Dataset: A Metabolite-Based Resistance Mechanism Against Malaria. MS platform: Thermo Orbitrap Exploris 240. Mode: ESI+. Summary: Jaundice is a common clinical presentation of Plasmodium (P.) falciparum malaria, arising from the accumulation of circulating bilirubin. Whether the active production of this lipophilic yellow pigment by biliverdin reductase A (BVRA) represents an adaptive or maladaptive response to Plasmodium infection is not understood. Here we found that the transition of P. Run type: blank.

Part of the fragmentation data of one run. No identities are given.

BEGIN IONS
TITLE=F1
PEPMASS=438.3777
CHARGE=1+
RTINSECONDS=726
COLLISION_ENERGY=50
53.578 100
63.002 84
63.431 98
94.416 77
99.383 97
END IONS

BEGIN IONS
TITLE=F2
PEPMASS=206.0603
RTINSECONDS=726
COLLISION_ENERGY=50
49.768 50
55.666 50
153.357 52
206.061 100
END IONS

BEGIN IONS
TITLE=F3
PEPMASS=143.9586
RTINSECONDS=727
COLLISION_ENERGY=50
51.338 28
72.081 100
74.177 28
82.772 34
106.619 29
END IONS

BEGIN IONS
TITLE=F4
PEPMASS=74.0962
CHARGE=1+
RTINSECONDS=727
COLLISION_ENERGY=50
46.065 10
74.096 100
END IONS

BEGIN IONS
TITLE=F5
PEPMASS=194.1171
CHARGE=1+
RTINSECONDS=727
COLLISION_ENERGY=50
58.065 37
77.064 6
107.049 25
135.044 100
194.117 56
END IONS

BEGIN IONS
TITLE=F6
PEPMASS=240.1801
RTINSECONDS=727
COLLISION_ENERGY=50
58.914 100
70.040 97
83.978 100
143.938 97
END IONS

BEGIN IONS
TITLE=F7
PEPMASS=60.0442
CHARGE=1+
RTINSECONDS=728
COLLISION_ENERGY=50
42.034 2
43.018 37
54.936 1
60.044 100
END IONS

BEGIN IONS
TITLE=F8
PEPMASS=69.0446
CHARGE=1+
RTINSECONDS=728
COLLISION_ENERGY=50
48.163 9
53.177 9
54.640 10
54.871 9
56.660 9
67.050 11
69.045 100
END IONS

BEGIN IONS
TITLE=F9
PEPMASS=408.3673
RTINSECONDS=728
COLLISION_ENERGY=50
53.731 84
80.242 81
86.887 81
93.527 80
94.685 90
106.313 87
267.198 100
315.706 82
END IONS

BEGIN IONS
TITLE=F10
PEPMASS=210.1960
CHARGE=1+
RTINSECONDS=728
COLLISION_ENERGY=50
51.916 93
54.456 86
70.424 85
84.363 84
87.903 88
88.818 93
138.261 100
151.039 95
186.321 99
END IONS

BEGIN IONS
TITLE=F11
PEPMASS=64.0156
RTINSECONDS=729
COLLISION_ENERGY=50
47.338 92
49.899 100
END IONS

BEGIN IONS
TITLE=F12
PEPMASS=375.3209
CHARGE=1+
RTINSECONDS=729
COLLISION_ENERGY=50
78.097 95
96.001 86
97.875 82
289.740 100
END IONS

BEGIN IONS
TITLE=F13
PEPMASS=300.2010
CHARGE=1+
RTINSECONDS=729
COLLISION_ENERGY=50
51.423 85
58.864 90
81.726 86
86.432 83
186.960 100
END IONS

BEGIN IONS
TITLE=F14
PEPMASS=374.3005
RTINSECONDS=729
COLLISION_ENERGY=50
70.920 98
134.997 99
158.029 94
175.986 100
328.756 86
END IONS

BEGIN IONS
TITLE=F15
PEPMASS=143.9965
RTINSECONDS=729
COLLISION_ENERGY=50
49.347 35
53.793 26
61.531 38
69.879 28
72.081 100
85.125 33
END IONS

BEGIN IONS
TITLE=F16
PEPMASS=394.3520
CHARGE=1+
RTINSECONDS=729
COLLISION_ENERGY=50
61.851 84
67.020 85
109.765 72
130.828 78
139.358 100
185.495 88
227.160 100
END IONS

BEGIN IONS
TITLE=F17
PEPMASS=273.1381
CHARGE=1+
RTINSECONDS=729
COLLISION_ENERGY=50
86.088 64
105.287 75
143.939 68
167.072 100
END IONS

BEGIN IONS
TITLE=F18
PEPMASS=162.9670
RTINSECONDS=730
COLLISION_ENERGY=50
45.465 80
54.658 80
61.037 84
85.655 80
118.655 73
132.389 100
END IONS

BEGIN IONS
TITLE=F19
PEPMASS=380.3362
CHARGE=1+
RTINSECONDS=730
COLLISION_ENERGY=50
56.234 93
101.972 87
119.177 97
131.508 100
END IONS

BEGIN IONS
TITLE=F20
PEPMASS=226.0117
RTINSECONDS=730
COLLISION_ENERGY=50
64.010 98
77.634 99
99.564 94
149.325 100
END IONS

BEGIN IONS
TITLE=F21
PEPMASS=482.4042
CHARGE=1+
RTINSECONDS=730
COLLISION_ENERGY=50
58.963 83
76.951 100
218.221 88
468.204 97
END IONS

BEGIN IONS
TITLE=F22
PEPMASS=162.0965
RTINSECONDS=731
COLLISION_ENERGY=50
86.066 4
87.074 11
98.062 6
100.077 6
115.088 100
162.097 17
END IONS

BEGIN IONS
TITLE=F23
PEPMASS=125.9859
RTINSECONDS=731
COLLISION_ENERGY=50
50.940 44
75.032 43
84.960 100
END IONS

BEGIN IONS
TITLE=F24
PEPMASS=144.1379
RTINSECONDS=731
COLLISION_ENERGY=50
72.081 100
END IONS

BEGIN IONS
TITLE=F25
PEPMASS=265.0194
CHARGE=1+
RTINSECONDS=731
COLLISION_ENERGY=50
59.407 100
66.348 93
END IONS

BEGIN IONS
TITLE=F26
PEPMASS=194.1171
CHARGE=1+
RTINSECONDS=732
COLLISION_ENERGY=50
58.065 23
107.049 24
135.044 100
194.117 53
END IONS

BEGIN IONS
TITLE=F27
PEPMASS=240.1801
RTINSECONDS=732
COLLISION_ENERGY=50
53.645 90
61.860 83
71.882 100
95.012 94
END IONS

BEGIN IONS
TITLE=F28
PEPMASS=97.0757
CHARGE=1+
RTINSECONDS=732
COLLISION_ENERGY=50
41.304 10
48.782 10
74.591 9
91.694 9
97.076 100
END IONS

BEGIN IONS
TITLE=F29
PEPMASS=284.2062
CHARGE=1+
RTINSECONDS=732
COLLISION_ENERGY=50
69.232 93
122.353 100
126.683 84
235.605 95
END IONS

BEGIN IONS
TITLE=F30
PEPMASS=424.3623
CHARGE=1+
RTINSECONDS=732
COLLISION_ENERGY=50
52.146 100
118.427 85
120.685 83
149.212 87
157.964 82
230.464 85
234.557 77
288.560 87
END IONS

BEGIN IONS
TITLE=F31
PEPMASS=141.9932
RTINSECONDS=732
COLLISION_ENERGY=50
61.058 81
81.235 96
93.675 88
118.968 100
124.360 75
END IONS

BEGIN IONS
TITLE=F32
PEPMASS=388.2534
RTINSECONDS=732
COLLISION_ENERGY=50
62.123 100
120.489 100
383.395 88
END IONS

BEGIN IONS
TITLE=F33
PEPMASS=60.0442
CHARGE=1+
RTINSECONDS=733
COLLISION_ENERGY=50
42.034 3
43.018 36
60.044 100
END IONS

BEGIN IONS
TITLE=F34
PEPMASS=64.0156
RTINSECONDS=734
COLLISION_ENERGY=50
40.189 90
40.822 94
42.263 82
42.400 82
42.823 92
47.216 82
47.297 86
49.383 83
50.129 100
55.152 100
55.858 86
55.995 78
56.622 85
58.315 84
58.435 86
58.869 87
59.334 94
60.939 85
END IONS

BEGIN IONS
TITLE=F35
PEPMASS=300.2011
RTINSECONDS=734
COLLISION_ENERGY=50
52.987 88
81.146 87
95.062 100
END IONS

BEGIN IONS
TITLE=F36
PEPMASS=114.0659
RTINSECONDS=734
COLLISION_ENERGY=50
42.911 16
44.049 99
72.081 40
86.060 28
114.066 100
END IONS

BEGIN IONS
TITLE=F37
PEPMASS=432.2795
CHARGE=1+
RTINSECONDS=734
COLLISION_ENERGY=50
51.935 100
57.325 88
164.044 90
367.602 89
END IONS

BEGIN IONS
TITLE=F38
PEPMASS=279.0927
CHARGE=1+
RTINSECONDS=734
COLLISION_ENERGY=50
95.864 50
119.927 45
125.062 44
279.093 100
END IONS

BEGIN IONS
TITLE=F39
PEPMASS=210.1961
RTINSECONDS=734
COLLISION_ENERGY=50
55.124 98
79.993 98
101.214 100
203.948 89
END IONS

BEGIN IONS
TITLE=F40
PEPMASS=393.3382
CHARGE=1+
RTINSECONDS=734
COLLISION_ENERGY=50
148.096 26
225.221 33
322.253 100
371.669 28
END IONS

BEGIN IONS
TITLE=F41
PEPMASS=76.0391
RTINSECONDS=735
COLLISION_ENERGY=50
76.039 100
END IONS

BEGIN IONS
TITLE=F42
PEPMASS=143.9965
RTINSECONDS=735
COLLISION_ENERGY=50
41.223 28
61.895 29
72.081 100
137.796 24
END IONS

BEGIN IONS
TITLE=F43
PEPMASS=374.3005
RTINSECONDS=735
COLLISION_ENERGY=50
102.140 94
124.989 82
145.580 83
149.630 74
153.370 79
277.682 97
277.720 100
316.597 80
END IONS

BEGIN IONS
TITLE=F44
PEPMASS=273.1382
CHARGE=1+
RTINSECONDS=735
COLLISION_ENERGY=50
56.469 82
130.230 91
133.276 90
167.075 100
171.675 78
180.080 84
199.655 84
END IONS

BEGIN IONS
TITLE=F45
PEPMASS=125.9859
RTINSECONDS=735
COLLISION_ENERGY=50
45.047 53
66.550 47
69.415 63
84.960 100
85.698 47
103.644 58
END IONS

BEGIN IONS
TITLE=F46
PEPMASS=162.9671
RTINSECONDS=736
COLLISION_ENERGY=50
58.613 100
79.710 98
84.569 89
END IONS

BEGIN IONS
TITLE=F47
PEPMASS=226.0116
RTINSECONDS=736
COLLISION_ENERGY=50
89.485 100
172.203 94
203.289 86
END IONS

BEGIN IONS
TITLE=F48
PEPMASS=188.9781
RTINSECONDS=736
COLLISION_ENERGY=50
44.458 83
49.513 84
49.542 80
72.275 85
78.236 100
110.215 82
117.372 80
120.965 92
121.973 90
END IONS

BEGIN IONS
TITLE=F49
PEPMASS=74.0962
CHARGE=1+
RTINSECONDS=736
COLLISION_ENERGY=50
46.065 11
74.096 100
END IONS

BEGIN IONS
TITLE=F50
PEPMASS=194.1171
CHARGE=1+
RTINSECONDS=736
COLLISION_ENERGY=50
58.065 35
107.049 25
135.044 100
194.117 87
END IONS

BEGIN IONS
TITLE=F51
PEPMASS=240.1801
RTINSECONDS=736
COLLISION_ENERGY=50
57.796 83
67.569 89
115.341 100
123.541 96
END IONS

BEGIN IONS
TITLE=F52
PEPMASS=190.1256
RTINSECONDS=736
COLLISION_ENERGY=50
94.659 80
190.126 100
END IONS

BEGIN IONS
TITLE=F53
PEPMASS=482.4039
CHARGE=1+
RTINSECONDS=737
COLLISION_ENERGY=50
64.290 76
64.306 96
89.060 95
122.378 83
129.766 80
176.484 77
431.972 100
442.155 77
END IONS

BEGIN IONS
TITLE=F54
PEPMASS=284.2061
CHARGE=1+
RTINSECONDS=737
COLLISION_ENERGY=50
73.568 79
89.280 88
170.204 100
END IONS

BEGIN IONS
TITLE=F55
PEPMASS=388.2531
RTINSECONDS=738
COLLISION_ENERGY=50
79.091 77
115.035 83
180.783 93
191.102 81
284.341 100
287.028 78
END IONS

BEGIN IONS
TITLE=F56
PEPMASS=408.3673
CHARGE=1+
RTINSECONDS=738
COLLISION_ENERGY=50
50.828 91
55.331 100
88.528 83
228.431 96
246.467 92
END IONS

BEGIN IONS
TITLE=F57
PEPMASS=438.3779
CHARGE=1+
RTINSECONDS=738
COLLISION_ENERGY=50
51.262 77
88.004 76
100.373 85
117.586 100
158.703 81
181.743 86
195.081 86
207.433 77
344.617 83
END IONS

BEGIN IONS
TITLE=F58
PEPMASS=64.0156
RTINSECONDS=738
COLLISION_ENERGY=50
40.013 75
40.579 81
40.607 86
40.700 100
40.717 90
41.005 71
41.847 79
41.951 87
42.708 90
44.847 95
45.042 73
45.616 78
49.154 85
49.210 79
49.931 73
52.401 78
53.130 84
56.134 79
56.817 80
58.937 71
60.354 86
61.120 82
END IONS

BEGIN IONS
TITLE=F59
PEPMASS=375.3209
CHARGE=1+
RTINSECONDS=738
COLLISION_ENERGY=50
62.387 73
83.637 100
159.963 73
END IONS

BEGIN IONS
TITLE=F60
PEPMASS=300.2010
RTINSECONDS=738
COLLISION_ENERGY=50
67.239 100
85.449 98
END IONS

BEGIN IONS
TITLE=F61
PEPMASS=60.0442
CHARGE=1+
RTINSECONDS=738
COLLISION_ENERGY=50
42.034 2
43.018 34
44.987 1
55.644 1
60.044 100
END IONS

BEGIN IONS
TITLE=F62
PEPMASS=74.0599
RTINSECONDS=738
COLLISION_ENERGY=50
46.065 100
74.060 7
END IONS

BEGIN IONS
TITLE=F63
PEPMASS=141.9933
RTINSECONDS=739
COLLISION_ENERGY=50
57.613 100
61.539 79
62.409 80
63.903 80
END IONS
